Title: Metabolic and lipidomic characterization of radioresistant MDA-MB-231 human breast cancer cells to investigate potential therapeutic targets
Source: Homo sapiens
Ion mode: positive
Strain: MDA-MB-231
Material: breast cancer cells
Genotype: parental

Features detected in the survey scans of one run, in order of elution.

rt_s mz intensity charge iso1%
56 641.2 2.5e4 - -
56 1043.6 2.0e4 - -
56 657.1 2.0e4 - -
56 642.9 1.9e4 - -
56 647.5 1.9e4 - -
56 642.4 1.9e4 - -
56 616.3 1.7e4 - -
56 587.1 1.7e4 - -
56 598.9 1.7e4 - -
57 578.6 3.5e4 - -
57 563.0 3.5e4 - -
57 508.7 3.0e4 - -
57 624.8 2.8e4 - -
57 626.4 2.4e4 - -
57 523.0 2.2e4 - -
57 983.3 2.0e4 - -
57 623.1 2.0e4 - -
57 746.5 3.3e4 - -
57 537.2 2.2e4 - -
57 798.9 2.0e4 - -
57 706.4 1.8e4 - -
57 1044.2 1.7e4 - -
57 820.6 3.2e4 - -
57 816.5 3.0e4 - -
57 1008.9 2.6e4 - -
57 1014.6 2.3e4 - -
57 1039.0 2.1e4 - -
57 685.1 1.9e4 - -
57 1027.4 1.8e4 - -
57 759.2 3.2e4 - -
57 1014.0 3.0e4 1 60
57 721.4 2.8e4 - -
57 817.2 2.6e4 - -
57 504.7 2.2e4 - -
57 772.6 2.0e4 1 79
57 783.5 1.9e4 - -
57 1042.3 1.7e4 - -
57 608.4 3.1e4 - -
57 1036.3 2.8e4 1 50
57 1169.3 2.6e4 - -
57 703.5 2.4e4 - -
57 1056.4 2.0e4 - -
57 849.7 1.9e4 - -
57 627.6 1.9e4 - -
57 719.4 1.8e4 - -
57 628.8 1.8e4 - -
57 585.3 1.7e4 - -
57 677.3 1.7e4 - -
57 687.8 1.9e4 - -
57 895.7 2.4e4 - -
57 834.8 2.3e4 - -
57 585.0 2.3e4 1 49
57 759.7 2.3e4 - -
57 831.6 2.1e4 - -
57 1168.7 2.0e4 - -
57 1008.3 1.7e4 - -
57 576.3 2.6e4 - -
57 985.4 2.5e4 - -
57 719.6 2.0e4 - -
57 773.5 1.7e4 - -
58 532.2 3.1e4 - -
58 563.4 2.8e4 - -
58 809.8 2.1e4 - -
58 808.3 2.0e4 - -
58 1034.4 2.0e4 - -
58 608.2 3.1e4 - -
58 592.4 2.9e4 - -
58 823.6 2.1e4 - -
58 577.4 1.9e4 - -
58 617.0 1.7e4 - -
58 625.7 1.7e4 - -
58 798.4 2.3e4 - -
58 627.1 2.2e4 - -
58 679.9 2.1e4 - -
58 1168.3 2.7e4 - -
58 796.6 2.5e4 1 67
58 822.9 2.2e4 1 82
58 1072.4 2.2e4 - -
58 1035.7 2.1e4 - -
58 721.3 2.0e4 1 57
58 746.7 3.1e4 - -
58 835.0 2.3e4 - -
58 704.4 2.3e4 - -
58 1098.5 2.0e4 - -
58 986.0 2.0e4 1 76
58 633.0 1.7e4 - -
58 742.4 1.7e4 - -
58 733.5 3.3e4 - -
58 596.2 2.5e4 - -
58 1015.3 1.9e4 - -
58 1056.2 1.7e4 - -
58 1063.8 1.7e4 - -
58 820.4 3.2e4 - -
58 986.5 2.7e4 - -
58 613.0 2.7e4 - -
58 774.9 2.2e4 - -
58 895.3 2.2e4 - -
58 747.4 2.0e4 - -
58 1035.8 2.0e4 - -
58 775.8 2.0e4 - -
58 1168.6 1.8e4 - -
58 796.4 1.7e4 - -
58 814.9 2.6e4 - -
58 641.0 2.4e4 - -
58 795.4 1.8e4 - -
58 1095.0 1.7e4 1 70
59 1032.4 1.9e4 - -
59 791.3 1.9e4 - -
59 1072.8 1.9e4 - -
59 778.3 1.7e4 - -
59 799.7 2.5e4 - -
59 768.6 2.4e4 - -
59 1038.4 1.8e4 - -
59 822.6 2.6e4 - -
59 746.1 2.2e4 - -
59 774.8 2.2e4 - -
59 577.4 2.0e4 - -
59 780.6 2.0e4 - -
59 684.1 1.9e4 - -
59 770.5 1.9e4 - -
59 676.1 1.8e4 - -
59 812.5 1.7e4 - -
59 592.6 2.3e4 - -
59 1035.7 2.2e4 - -
59 960.0 1.8e4 - -
59 815.5 2.3e4 - -
59 1071.9 2.3e4 - -
59 792.4 1.9e4 - -
59 813.7 1.8e4 - -
59 825.0 2.8e4 1 71
59 522.3 2.0e4 - -
59 576.1 1.9e4 - -
59 831.9 1.9e4 - -
59 806.0 1.9e4 - -
59 1085.1 1.8e4 - -
59 601.0 1.8e4 - -
59 747.5 1.7e4 - -
59 1040.2 2.5e4 - -
59 759.7 2.4e4 - -
59 780.2 1.7e4 - -
59 785.5 3.2e4 - -
59 809.5 2.5e4 - -
59 591.0 1.9e4 - -
59 631.2 1.9e4 - -
59 896.2 1.9e4 - -
59 830.9 1.7e4 - -
60 785.0 3.5e4 - -
60 820.6 3.1e4 - -
60 734.5 3.1e4 1 46
60 816.1 2.7e4 - -
60 833.3 2.4e4 - -
60 1036.7 2.2e4 - -
60 1038.9 1.9e4 - -
60 810.9 1.8e4 - -
60 1044.5 1.8e4 - -
60 1009.5 3.3e4 - -
60 612.0 3.0e4 - -
60 624.3 2.1e4 - -
60 748.7 1.8e4 - -
60 806.0 1.8e4 - -
60 576.7 2.4e4 - -
60 836.6 2.1e4 - -
60 591.8 2.0e4 - -
60 944.0 1.8e4 - -
60 594.2 3.5e4 - -
60 627.0 2.7e4 - -
60 684.1 2.3e4 - -
60 828.6 2.2e4 - -
60 721.3 2.1e4 - -
60 1036.9 2.0e4 - -
60 823.8 2.0e4 - -
60 1086.0 1.9e4 - -
60 831.2 1.8e4 - -
60 684.9 1.7e4 - -
60 821.1 2.6e4 - -
60 821.5 2.5e4 - -
60 627.2 2.3e4 - -
60 721.6 2.0e4 - -
60 895.0 2.0e4 - -
60 562.6 1.9e4 - -
60 790.8 1.8e4 - -
60 707.4 1.7e4 - -
60 596.0 2.8e4 1 57
60 720.0 2.8e4 - -
60 776.5 2.2e4 1 76
60 537.1 1.8e4 - -
60 1033.5 2.1e4 - -
60 793.4 2.1e4 1 80
60 825.8 1.9e4 - -
60 1056.4 1.9e4 - -
60 564.8 1.9e4 - -
60 564.5 1.7e4 - -
60 758.5 3.5e4 - -
60 758.2 3.1e4 - -
60 1014.7 2.5e4 - -
60 748.4 2.2e4 - -
60 775.3 2.2e4 - -
60 769.4 1.9e4 - -
60 706.6 1.9e4 - -
60 776.6 1.9e4 - -
60 1072.2 1.8e4 - -
60 639.3 1.8e4 - -
60 735.4 1.8e4 - -
60 1040.4 1.8e4 - -
61 626.9 2.8e4 - -
61 585.0 2.0e4 - -
61 823.5 2.0e4 - -
61 1043.9 1.7e4 - -
61 579.1 3.1e4 - -
61 810.5 2.5e4 - -
61 615.0 2.4e4 - -
61 685.1 2.3e4 - -
61 508.6 2.3e4 - -
61 762.4 3.3e4 - -
61 774.8 2.3e4 - -
61 797.5 2.0e4 - -
61 806.4 1.9e4 - -
61 1037.9 1.8e4 - -
61 1041.9 1.8e4 - -
61 746.5 3.0e4 - -
61 772.8 2.5e4 - -
61 768.5 2.4e4 - -
61 825.2 2.1e4 - -
61 623.4 1.8e4 - -
61 1062.8 1.8e4 - -
61 817.0 3.0e4 - -
61 613.0 2.6e4 - -
61 814.8 2.6e4 - -
61 823.2 2.2e4 - -
61 719.4 1.9e4 - -
61 578.6 3.4e4 - -
61 1035.0 2.5e4 - -
61 744.5 2.2e4 - -
61 749.5 1.8e4 - -
61 610.2 3.3e4 - -
61 622.8 2.1e4 - -
61 776.2 1.7e4 - -
61 686.2 1.7e4 - -
61 596.0 2.3e4 - -
61 1039.2 1.8e4 - -
61 1028.7 1.7e4 1 68
62 815.3 2.6e4 - -
62 986.3 2.3e4 - -
62 591.1 1.9e4 - -
62 959.4 1.8e4 - -
62 827.1 1.7e4 - -
62 734.5 3.4e4 - -
62 718.5 3.0e4 - -
62 677.0 2.0e4 - -
62 773.5 2.0e4 - -
62 792.7 1.9e4 - -
62 1044.1 1.9e4 - -
62 591.9 1.9e4 - -
62 580.9 1.9e4 - -
62 484.9 1.8e4 - -
62 609.3 2.9e4 - -
62 986.8 1.9e4 - -
62 629.1 1.8e4 - -
62 639.8 1.7e4 - -
62 578.2 3.0e4 - -
62 809.5 2.3e4 - -
62 806.5 2.1e4 - -
62 1035.8 1.9e4 - -
62 533.3 1.8e4 - -
62 746.5 3.2e4 - -
62 824.7 2.7e4 - -
62 585.5 2.1e4 - -
62 745.4 1.9e4 - -
62 504.6 1.8e4 - -
62 733.5 3.4e4 - -
62 625.1 2.9e4 - -
62 508.7 2.7e4 - -
62 798.7 2.5e4 - -
62 688.3 1.9e4 - -
62 1033.7 1.8e4 - -
62 1036.6 2.2e4 - -
62 640.2 2.2e4 - -
62 808.5 2.1e4 - -
62 608.2 2.5e4 - -
62 564.2 2.4e4 - -
62 744.4 2.1e4 - -
62 630.9 2.1e4 - -
62 703.8 1.9e4 - -
62 784.7 3.4e4 - -
62 684.2 2.7e4 1 58
62 759.5 2.7e4 - -
62 797.1 2.4e4 - -
62 834.1 2.3e4 - -
62 832.4 2.2e4 - -
62 812.5 2.1e4 - -
62 823.1 2.1e4 - -
62 1040.2 1.9e4 - -
62 520.5 1.9e4 - -
63 733.7 2.9e4 - -
63 783.6 2.6e4 - -
63 832.7 2.5e4 - -
63 744.4 2.4e4 - -
63 815.2 2.3e4 - -
63 776.9 1.7e4 - -
63 1169.4 2.0e4 - -
63 639.9 1.7e4 - -
63 613.0 3.3e4 - -
63 1014.5 2.7e4 - -
63 768.5 2.6e4 - -
63 757.9 2.2e4 - -
63 747.6 2.2e4 - -
63 704.4 2.1e4 - -
63 1042.7 2.0e4 - -
63 1014.3 3.0e4 - -
63 985.4 2.5e4 - -
63 706.5 2.4e4 - -
63 703.5 2.1e4 - -
63 616.2 1.9e4 - -
63 687.6 1.7e4 - -
63 791.0 1.7e4 - -
63 785.1 2.8e4 - -
63 1168.5 2.5e4 - -
63 615.0 2.5e4 - -
63 579.4 2.4e4 1 61
63 1054.3 1.9e4 - -
63 633.0 1.7e4 - -
63 578.8 3.3e4 - -
63 782.8 3.3e4 - -
63 821.2 2.5e4 - -
63 759.8 2.6e4 - -
63 817.7 2.4e4 - -
63 585.1 2.1e4 - -
63 752.3 2.0e4 - -
63 813.4 1.9e4 - -
63 768.1 1.9e4 - -
63 1037.6 1.8e4 1 96
63 824.2 1.7e4 - -
63 579.8 2.4e4 - -
63 585.2 2.3e4 - -
63 676.2 1.7e4 - -
64 820.3 3.5e4 - -
64 641.1 2.7e4 - -
64 759.2 2.6e4 - -
64 590.6 2.3e4 - -
64 894.3 1.9e4 - -
64 641.3 2.9e4 - -
64 563.4 2.6e4 - -
64 623.0 2.4e4 - -
64 754.5 1.8e4 - -
64 676.7 1.7e4 1 67
64 734.7 3.0e4 - -
64 799.9 3.0e4 - -
64 686.1 2.0e4 - -
64 985.1 2.0e4 - -
64 564.1 1.9e4 - -
64 685.2 1.8e4 - -
64 703.2 1.8e4 - -
64 721.4 2.4e4 - -
64 895.5 2.4e4 - -
64 835.3 2.3e4 1 79
64 1168.2 2.3e4 - -
64 598.9 1.7e4 - -
64 1008.9 2.7e4 - -
64 794.4 2.4e4 - -
64 613.0 2.3e4 - -
64 1035.2 2.3e4 - -
64 1036.6 2.2e4 - -
64 795.7 2.1e4 - -
64 614.2 1.7e4 - -
64 523.2 1.7e4 - -
64 985.2 2.4e4 - -
64 896.9 2.1e4 - -
64 1037.2 2.0e4 - -
64 606.4 1.7e4 - -
64 607.9 2.6e4 - -
64 816.2 2.5e4 - -
64 763.8 1.9e4 - -
64 782.4 2.7e4 1 75
64 806.6 2.6e4 - -
64 721.5 2.1e4 - -
64 747.5 2.1e4 - -
64 596.4 2.1e4 - -
64 719.9 2.0e4 - -
64 684.4 1.7e4 - -
65 798.8 2.6e4 - -
65 790.0 2.6e4 - -
65 625.1 2.4e4 - -
65 986.5 2.1e4 - -
65 1019.8 2.0e4 - -
65 680.2 2.0e4 - -
65 522.8 1.9e4 - -
65 823.5 1.9e4 - -
65 509.0 1.7e4 - -
65 1014.3 3.2e4 - -
65 718.4 3.0e4 - -
65 577.2 2.4e4 - -
65 596.2 2.4e4 - -
65 895.0 2.1e4 - -
65 773.0 1.7e4 - -
65 809.6 2.5e4 - -
65 834.9 2.4e4 - -
65 769.4 2.0e4 - -
65 730.5 1.9e4 - -
65 1034.2 1.7e4 - -
65 1129.5 2.3e4 - -
